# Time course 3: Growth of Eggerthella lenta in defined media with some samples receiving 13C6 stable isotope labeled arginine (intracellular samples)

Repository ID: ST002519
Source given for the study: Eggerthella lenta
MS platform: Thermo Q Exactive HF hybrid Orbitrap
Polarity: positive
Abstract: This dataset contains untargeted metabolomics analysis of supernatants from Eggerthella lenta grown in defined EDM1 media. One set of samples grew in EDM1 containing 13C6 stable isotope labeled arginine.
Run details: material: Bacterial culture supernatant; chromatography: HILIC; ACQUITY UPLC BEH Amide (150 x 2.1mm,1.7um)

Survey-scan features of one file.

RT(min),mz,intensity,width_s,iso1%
1.04,102.0915,2.7e5,1,-
1.04,147.9523,2.4e5,1,-
1.04,142.9592,2.1e5,3,-
1.04,115.0949,1.9e5,2,-
1.04,119.9753,1.5e5,1,-
1.04,183.9620,1.5e5,3,-
1.04,94.0652,1.5e5,2,-
1.04,158.9618,1.4e5,1,-
1.04,84.9457,1.4e5,1,-
1.04,112.0506,1.3e5,2,-
1.04,116.0819,1.1e5,3,-
1.04,112.9560,7.3e4,4,-
1.05,95.9735,1.3e5,4,-
1.05,154.9670,1.0e5,2,-
1.05,214.1256,1.0e5,4,-
1.05,115.0655,2.7e5,2,-
1.05,502.2807,2.3e5,1,-
1.05,213.2077,2.2e5,4,-
1.05,214.9772,2.2e5,4,-
1.05,366.3006,1.3e5,2,-
1.05,72.0445,5.7e4,11,-
1.06,108.3086,2.5e5,2,-
1.06,115.0681,2.5e5,2,-
1.06,108.3109,2.4e5,2,-
1.06,105.0700,2.3e5,3,-
1.06,610.3743,1.6e5,2,-
1.06,446.2544,1.5e5,2,-
1.06,503.3122,1.5e5,2,-
1.06,103.0543,1.4e5,3,-
1.06,474.2681,1.2e5,2,-
1.06,104.0521,1.2e5,2,-
1.06,104.0541,1.1e5,2,-
1.06,73.7500,1.0e5,2,-
1.06,195.9936,1.0e5,12,-
1.06,515.1368,9.9e4,2,-
1.06,104.0621,8.7e4,2,-
1.06,115.3165,8.6e4,2,-
1.06,313.1433,8.4e4,4,-
1.06,197.1667,8.3e4,7,-
1.06,73.7511,8.2e4,2,-
1.06,72.5288,7.1e4,2,-
1.06,73.0890,5.9e4,10,-
1.06,157.9741,5.8e4,3,-
1.07,240.1964,2.1e5,4,-
1.07,193.1589,2.1e5,2,-
1.08,211.1696,2.4e5,3,-
1.08,95.0857,2.4e5,4,-
1.08,179.1432,2.0e5,2,-
1.08,149.1174,1.8e5,2,-
1.08,197.1538,1.8e5,3,-
1.09,259.2385,2.5e5,2,-
1.10,196.1537,8.8e4,7,-
1.11,196.1791,2.6e5,14,-
1.11,350.3059,2.4e5,2,-
1.11,135.1018,2.4e5,2,-
1.11,215.1032,2.4e5,10,-
1.11,256.1908,1.8e5,4,-
1.11,437.3745,1.7e5,2,-
1.11,123.9645,1.3e5,3,-
1.11,128.1071,1.3e5,7,-
1.11,131.9619,1.0e5,5,-
1.11,156.1384,1.0e5,2,-
1.11,170.1541,6.7e4,7,-
1.11,220.1704,6.1e4,32,-
1.11,101.0962,5.3e4,4,-
1.12,182.1905,2.7e5,2,-
1.12,196.1798,2.4e5,26,-
1.12,218.2120,2.2e5,3,-
1.12,172.9769,2.0e5,2,-
1.12,73.0649,1.8e5,5,-
1.12,116.1435,1.8e5,3,-
1.12,125.9724,1.7e5,11,-
1.12,185.9834,1.7e5,3,-
1.12,208.1698,1.6e5,3,-
1.12,88.1121,1.5e5,7,-
1.12,102.0550,1.4e5,9,-
1.12,143.0817,1.2e5,9,-
1.12,165.1127,1.2e5,3,-
1.12,112.0180,1.1e5,3,-
1.12,272.2949,1.0e5,5,-
1.12,84.0445,9.9e4,13,-
1.12,127.9677,9.7e4,3,-
1.12,184.1693,9.4e4,4,-
1.12,143.9811,9.2e4,10,-
1.12,196.1191,8.5e4,24,-
1.12,111.0553,8.3e4,13,-
1.12,172.1528,8.2e4,12,-
1.12,110.0201,6.8e4,3,-
1.12,183.1500,5.9e4,3,-
1.12,160.0310,4.8e4,11,-
1.13,288.2902,2.6e5,3,-
1.13,107.0703,2.0e5,10,-
1.13,178.1594,1.5e5,3,-
1.13,181.0261,1.5e5,2,-
1.13,220.1328,1.2e5,9,-
1.13,214.3118,1.1e5,8,-
1.13,190.1231,7.9e4,40,-
1.13,157.0196,5.4e4,8,-
1.13,91.0417,5.0e4,8,-
1.13,80.0495,4.9e4,10,-
1.13,85.0760,4.0e4,11,-
1.13,108.0445,3.6e4,16,-
1.13,126.0550,3.0e4,8,-
1.13,180.1597,1.9e5,10,-
1.13,158.0194,1.2e5,8,-
1.13,93.0739,8.7e4,8,-
1.13,98.0601,7.7e4,28,-
1.13,218.0843,7.0e4,8,-
1.13,343.9244,5.9e4,10,-
1.13,175.0541,5.3e4,5,-
1.13,129.0659,4.8e4,11,-
1.14,144.0656,1.3e5,7,-
1.14,158.0211,1.0e5,7,-
1.14,196.2197,8.1e4,15,-
1.14,159.0265,8.1e4,5,-
1.14,133.9303,7.6e4,4,-
1.14,138.0552,7.3e4,12,-
1.14,223.0544,6.5e4,14,-
1.14,140.1434,4.9e4,11,-
1.14,157.1336,3.7e4,19,-
1.14,109.0649,3.2e4,5,-
1.15,138.0916,1.2e5,35,-
1.17,198.1493,2.0e5,3,-
1.17,216.1598,1.5e5,4,-
1.17,197.1675,1.2e5,19,-
1.17,146.0272,1.0e5,9,-
1.17,174.9572,7.6e4,11,-
1.17,99.0554,6.2e4,11,-
1.17,60.0558,4.7e4,8,-
1.17,188.1067,3.6e4,5,-
1.17,141.1388,3.4e4,8,-
1.17,224.2008,2.6e5,342,-
1.17,120.0657,2.5e5,72,-
1.17,201.9762,2.5e5,9,-
1.17,130.0864,2.4e5,98,-
1.17,74.0601,1.9e5,34,-
1.17,96.0444,1.4e5,34,-
1.17,167.0896,9.6e4,11,-
1.17,136.0758,7.9e4,13,-
1.17,76.0394,7.1e4,14,-
1.17,154.1227,5.5e4,10,-
1.17,188.1288,4.5e4,4,-
1.17,136.1123,3.3e4,9,-
1.17,69.0448,3.1e4,6,-
1.19,84.0809,2.7e5,11,-
1.19,97.0397,1.4e5,12,-
1.19,128.9508,1.3e5,10,-
1.19,245.1143,8.8e4,8,-
1.19,215.1088,8.7e4,7,-
1.19,198.1940,8.2e4,7,-
1.19,330.9158,7.6e4,11,-
1.19,89.1073,6.4e4,14,-
1.19,291.8846,5.8e4,6,-
1.19,228.2319,5.7e4,14,-
1.19,144.0809,4.6e4,11,-
1.19,153.1024,4.5e4,6,-
1.19,160.9495,4.2e4,9,-
1.19,123.0553,2.4e4,6,-
1.20,122.0965,2.5e5,9,-
1.20,108.0809,2.2e5,3,-
1.20,131.9299,1.5e5,7,-
1.20,118.0681,1.0e5,15,-
1.20,142.1592,4.5e4,8,-
1.20,88.0216,3.6e4,32,-
1.22,142.9592,1.4e5,9,-
1.22,203.9707,1.1e5,7,-
1.22,174.9531,9.2e4,7,-
1.22,157.9741,8.3e4,8,-
1.22,130.9665,7.7e4,6,-
1.22,133.9270,5.3e4,6,-
1.22,125.9864,4.8e4,8,-
1.22,88.9321,4.7e4,13,-
1.22,225.9873,3.1e4,4,-
1.23,98.5121,2.7e5,3,-
1.23,72.9372,1.9e5,7,-
1.23,158.9489,1.8e5,6,-
1.23,328.9155,1.7e5,4,-
1.23,201.9916,1.6e5,6,-
1.23,160.9646,1.5e5,5,-
1.23,200.9963,1.2e5,6,-
1.23,150.0584,1.2e5,45,-
1.23,174.1279,1.1e5,33,-
1.23,300.8974,8.6e4,8,-
1.23,100.9322,7.9e4,8,-
1.23,317.9003,7.4e4,8,-
1.23,112.9559,7.4e4,8,-
1.23,221.9938,6.8e4,22,-
1.23,78.0423,6.7e4,15,-
1.23,305.8996,6.7e4,7,-
1.23,355.9329,6.3e4,7,-
1.23,111.9684,6.3e4,4,-
1.23,144.9889,5.6e4,9,-
1.23,176.9597,5.5e4,5,-
1.23,229.1999,5.1e4,14,-
1.23,197.9800,4.7e4,7,-
1.23,318.9083,4.5e4,17,-
1.23,313.9291,3.9e4,6,-
1.23,193.1426,3.8e4,8,-
1.23,89.5068,3.7e4,6,-
1.23,217.0827,3.2e4,6,-
1.23,194.1582,3.0e4,7,-
1.23,88.0394,2.3e4,5,-
1.24,110.0201,1.3e5,4,-
1.24,299.9130,1.1e5,7,-
1.24,328.8926,6.6e4,20,-
1.24,118.0698,5.4e4,32,-
1.24,154.9903,5.4e4,17,-
1.24,96.9612,4.8e4,6,-
1.24,301.9133,4.3e4,8,-
1.24,137.0002,4.2e4,9,-
1.24,155.1180,3.9e4,10,-
1.25,380.3376,2.5e4,3,-
1.26,341.9243,1.2e5,34,-
1.26,112.0181,5.5e4,19,-
1.26,169.9774,3.8e4,4,-
1.26,131.9743,3.2e4,9,-
1.27,198.1951,1.0e5,23,-
1.29,196.1559,1.1e5,23,-
1.29,221.9949,6.0e4,6,-
1.29,200.1848,2.7e4,7,-
1.29,198.2033,2.6e4,4,-
1.30,231.1030,7.0e4,10,-
1.30,195.1857,4.6e4,9,-
1.30,128.0820,2.9e4,19,-
1.31,258.2064,7.7e4,6,-
1.31,214.1333,6.5e4,4,-
1.31,371.3160,4.3e4,8,-
1.31,173.1283,2.9e4,5,-
1.31,167.1542,2.9e4,8,-
1.31,121.0842,2.8e4,24,-
1.31,98.9722,2.7e4,14,-
1.32,214.1223,9.4e4,5,-
1.32,219.0483,5.0e4,7,-
1.32,193.1426,3.6e4,10,-
1.32,144.9869,3.3e4,10,-
1.32,339.3459,3.0e4,12,-
1.33,84.0809,2.0e5,13,-
1.33,208.1699,1.1e5,4,-
1.33,196.1836,1.1e5,43,-
1.33,200.1916,9.9e4,40,-
1.33,196.1501,6.8e4,5,-
1.33,343.2122,4.2e4,40,-
1.33,88.0394,3.1e4,6,-
1.33,109.0761,2.3e4,6,-
1.33,157.0974,2.2e4,4,-
1.34,266.1731,2.0e5,2,-
1.34,289.2488,1.4e5,3,-
1.34,214.0379,1.4e5,3,-
1.34,214.0488,6.4e4,8,-
1.34,123.0553,3.3e4,5,-
1.35,92.0370,2.2e5,25,-
1.35,158.0347,6.1e4,6,-
1.35,182.1538,4.4e4,14,-
1.35,108.5175,3.5e4,12,-
1.37,184.1695,9.1e4,2,-
1.37,159.0266,5.6e4,24,-
1.37,158.0813,3.7e4,75,-
1.37,462.1464,3.6e4,6,-
1.37,87.0441,3.0e4,7,-
1.37,181.0151,3.0e4,5,-
1.37,536.1655,2.8e4,5,-
1.37,153.1024,2.3e4,3,-
1.37,101.0962,2.3e4,5,-
1.37,227.2196,4.6e4,3,-
1.37,215.1514,4.4e4,40,-
1.37,176.1439,3.6e4,26,-
1.37,183.1500,2.7e4,15,-
1.38,190.9789,4.9e4,14,-
1.38,305.8995,4.1e4,22,-
1.38,96.9612,3.5e4,12,-
1.38,101.0711,2.8e4,14,-
1.40,330.3007,1.0e5,15,-
1.40,284.9110,5.1e4,26,-
1.41,214.9776,1.1e5,12,-
1.41,170.1542,5.6e4,6,-
1.41,121.0649,4.3e4,30,-
1.41,424.3636,3.5e4,9,-
1.41,172.0972,3.4e4,26,-
1.41,133.0319,3.3e4,11,-
1.41,124.0394,2.9e4,6,-
1.41,225.9875,2.6e4,5,-
1.41,145.9797,2.3e4,11,-
1.42,215.1051,1.3e5,16,-
1.42,213.2073,1.0e5,16,-
1.42,184.9896,4.6e4,5,-
1.42,289.2936,4.3e4,11,-
1.42,100.0778,4.2e4,11,-
1.42,144.1385,3.9e4,19,-
1.42,355.0416,3.9e4,18,-
1.42,155.1181,3.3e4,12,-
1.42,382.9269,3.0e4,5,-
1.42,74.0237,2.7e4,13,-
1.42,420.3191,2.5e4,6,-
1.42,143.1181,2.3e4,8,-
1.42,126.1278,2.2e4,6,-
1.44,214.0603,1.5e5,16,-
1.44,214.0534,1.0e5,18,-
1.44,214.1294,8.4e4,6,-
1.44,196.1211,7.5e4,11,-
1.44,233.1220,7.5e4,53,-
1.44,168.1383,4.0e4,46,-
1.44,133.9304,2.2e4,19,-
1.45,194.1585,4.9e4,6,-
1.45,394.3527,4.6e4,25,-
1.45,188.1289,3.9e4,13,-
1.45,69.0701,2.7e4,6,-
1.45,84.9457,2.5e4,8,-
1.45,88.0394,2.2e4,6,-
1.46,214.1121,2.3e5,10,-
1.46,214.1224,1.2e5,6,-
1.46,99.9693,3.0e4,19,-
1.47,103.0867,3.8e4,39,-
1.48,106.0499,5.7e4,6,-
1.48,64.0159,4.9e4,37,-
1.48,224.9924,4.2e4,9,-
1.48,246.2428,3.9e4,6,-
1.48,131.1626,3.1e4,18,-
1.48,144.9569,3.1e4,36,-
1.48,160.0971,2.6e4,10,-
1.48,108.0445,2.6e4,34,-
1.48,69.0448,2.4e4,4,-
1.49,184.1336,2.5e5,3,-
1.49,214.1156,1.9e5,9,-
1.49,73.0842,6.1e4,3,-
1.49,316.3212,4.2e4,19,-
1.49,300.2283,4.0e4,9,-
1.49,127.0867,3.7e4,51,-
1.49,200.1849,3.1e4,17,-
1.49,157.0974,3.0e4,9,-
1.50,198.1812,2.3e5,5,-
1.50,214.0358,1.9e5,4,-
1.50,272.2948,1.2e5,17,-
1.50,196.2206,8.6e4,19,-
1.50,231.1029,6.6e4,20,-
1.50,196.1891,3.9e4,6,-
1.50,126.1109,3.6e4,4,-
1.50,215.0738,3.5e4,5,-
1.50,126.0551,2.9e4,56,-
1.50,125.9865,2.5e4,12,-
1.50,128.1183,2.4e4,5,-
1.50,176.9528,2.4e4,8,-
1.51,118.0674,8.3e4,12,-
1.51,196.1865,8.3e4,4,-
1.51,196.1521,8.3e4,25,-
1.51,303.2725,4.9e4,22,-
1.51,210.1486,4.5e4,15,-
1.51,123.0554,2.4e4,15,-
1.51,95.0604,2.4e4,16,-
1.52,196.9432,4.1e4,14,-
1.52,88.9321,2.2e4,4,-
1.53,214.1395,7.7e4,4,-
1.53,200.0746,4.7e4,7,-
1.53,203.9707,4.5e4,16,-
1.53,158.0372,2.7e4,4,-
1.53,118.0500,2.7e4,11,-
1.53,115.0696,2.2e4,6,-
1.54,214.1433,1.9e5,9,-
1.54,78.0423,5.8e4,4,-
1.54,144.9884,3.8e4,12,-
1.56,258.1705,3.9e4,5,-
1.56,213.8677,3.9e4,6,-
1.57,302.2693,2.5e5,23,-
1.57,226.0123,5.8e4,18,-
1.57,210.1849,4.6e4,32,-
1.57,371.3162,4.0e4,77,-
1.57,154.9903,3.6e4,13,-
1.57,198.2366,3.5e4,33,-
1.57,142.9560,3.4e4,12,-
1.57,130.1227,2.9e4,4,-
1.57,153.1023,2.8e4,5,-
1.57,119.0624,2.2e4,11,-
1.58,195.1235,1.2e5,20,-
1.58,166.0977,1.2e5,32,-
1.58,215.1040,1.1e5,11,-
1.58,106.0499,5.6e4,6,-
1.58,108.5176,3.7e4,14,-
1.58,149.0235,3.1e4,58,-
1.58,136.1123,2.6e4,4,-
1.58,225.2053,2.5e4,5,-
1.59,246.2427,6.0e4,4,-
1.59,152.1070,3.3e4,5,-
1.59,73.0889,3.0e4,5,-
1.59,143.1181,2.3e4,10,-
1.61,188.1285,2.0e5,4,-
1.61,84.0809,1.7e5,9,-
1.61,142.1228,8.6e4,6,-
1.61,214.0536,7.8e4,7,-
1.61,219.0482,4.3e4,21,-
1.61,188.1069,3.7e4,27,-
1.61,118.1227,3.2e4,34,-
1.61,124.1122,3.2e4,4,-
1.61,462.1474,2.8e4,25,-
1.61,87.0442,2.7e4,17,-
1.61,101.0962,2.2e4,15,-
1.61,196.1782,2.0e5,13,-
1.61,214.1293,8.3e4,7,-
1.61,214.1191,8.1e4,3,-
1.61,226.0128,6.4e4,31,-
1.61,106.0498,3.7e4,4,-
1.61,74.0237,3.7e4,2,-
